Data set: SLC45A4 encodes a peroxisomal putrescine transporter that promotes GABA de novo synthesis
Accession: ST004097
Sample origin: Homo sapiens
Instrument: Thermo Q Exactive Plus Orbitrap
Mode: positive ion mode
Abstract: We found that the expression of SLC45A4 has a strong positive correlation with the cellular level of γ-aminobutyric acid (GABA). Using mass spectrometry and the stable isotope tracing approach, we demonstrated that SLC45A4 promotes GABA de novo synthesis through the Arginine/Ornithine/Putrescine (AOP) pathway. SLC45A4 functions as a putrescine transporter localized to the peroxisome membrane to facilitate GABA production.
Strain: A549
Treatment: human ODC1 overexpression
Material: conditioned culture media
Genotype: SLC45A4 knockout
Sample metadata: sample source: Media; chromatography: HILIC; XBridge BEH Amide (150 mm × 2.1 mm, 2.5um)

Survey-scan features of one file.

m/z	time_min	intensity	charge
402.117	4.91	5.9e4	-
158.067	4.91	3.9e4	-
145.134	4.92	4.7e4	-
254.005	4.93	1.5e5	-
287.100	4.95	5.6e4	-
140.068	4.95	4.4e4	-
324.275	4.95	3.8e4	-
488.395	4.95	4.0e4	-
249.050	5.00	1.5e5	-
291.253	5.01	3.8e4	-
264.060	5.03	9.1e4	-
269.016	5.04	1.2e5	-
672.409	5.04	3.8e4	-
247.034	5.05	9.5e4	-
279.074	5.05	5.5e4	-
612.941	5.05	4.8e4	-
550.915	5.05	4.7e4	-
539.882	5.05	4.4e4	-
403.101	5.05	3.9e4	-
256.014	5.06	6.5e4	-
199.073	5.07	4.0e4	-
241.095	5.07	3.9e4	-
167.049	5.07	3.8e4	-
619.882	5.08	6.0e4	-
555.890	5.08	4.1e4	-
265.177	5.09	9.9e4	-
232.023	5.09	7.4e4	-
146.980	5.13	6.0e4	-
185.081	5.14	5.3e4	-
129.018	5.16	4.3e4	-
289.293	5.16	4.0e4	-
182.102	5.16	6.9e4	-
267.172	5.16	3.7e4	-
228.196	5.18	5.5e4	-
188.128	5.18	3.7e4	-
227.991	5.19	5.1e4	-
209.129	5.19	3.9e4	-
200.201	5.20	4.6e4	-
326.217	5.20	4.3e4	-
182.978	5.20	1.8e5	-
282.191	5.20	5.8e4	-
304.285	5.20	5.4e4	-
322.186	5.20	4.3e4	-
243.083	5.20	4.2e4	-
119.049	5.20	3.9e4	-
158.190	5.20	3.8e4	-
230.248	5.21	6.0e4	-
369.223	5.21	4.9e4	-
268.175	5.21	4.6e4	-
233.005	5.21	3.9e4	-
393.265	5.22	7.0e4	-
160.062	5.22	5.6e4	-
327.141	5.22	5.3e4	-
240.180	5.22	5.1e4	-
332.183	5.23	4.0e4	-
415.779	5.23	3.7e4	-
101.071	5.23	1.6e5	-
481.317	5.23	6.7e4	2
503.330	5.23	5.1e4	-
724.469	5.23	4.6e4	-
204.052	5.24	1.4e5	-
351.213	5.24	9.1e4	-
460.312	5.24	8.5e4	-
504.338	5.24	7.9e4	-
416.286	5.24	6.6e4	-
267.180	5.24	4.9e4	-
525.343	5.24	3.9e4	-
263.160	5.25	1.7e5	-
193.002	5.25	1.5e5	-
138.055	5.25	1.1e5	-
415.278	5.25	9.3e4	-
226.034	5.25	9.0e4	-
548.364	5.25	8.9e4	-
437.291	5.25	8.1e4	-
592.390	5.25	7.4e4	-
636.417	5.25	7.2e4	-
192.123	5.25	6.8e4	-
169.170	5.25	6.6e4	-
680.442	5.25	5.7e4	-
355.233	5.25	4.7e4	-
227.187	5.25	4.3e4	-
245.136	5.25	3.7e4	-
307.186	5.25	1.2e5	-
459.304	5.25	8.4e4	2
241.116	5.25	4.9e4	-
395.239	5.25	4.6e4	-
368.254	5.25	4.1e4	-
147.044	5.25	4.0e4	-
289.162	5.25	3.9e4	-
371.252	5.25	3.8e4	-
297.217	5.26	1.3e5	-
328.212	5.26	9.0e4	-
207.018	5.26	7.5e4	-
564.359	5.26	7.2e4	-
208.935	5.26	6.8e4	-
174.149	5.26	4.7e4	-
200.968	5.26	4.3e4	-
372.259	5.26	4.1e4	-
219.134	5.26	1.3e5	-
608.386	5.26	5.6e4	-
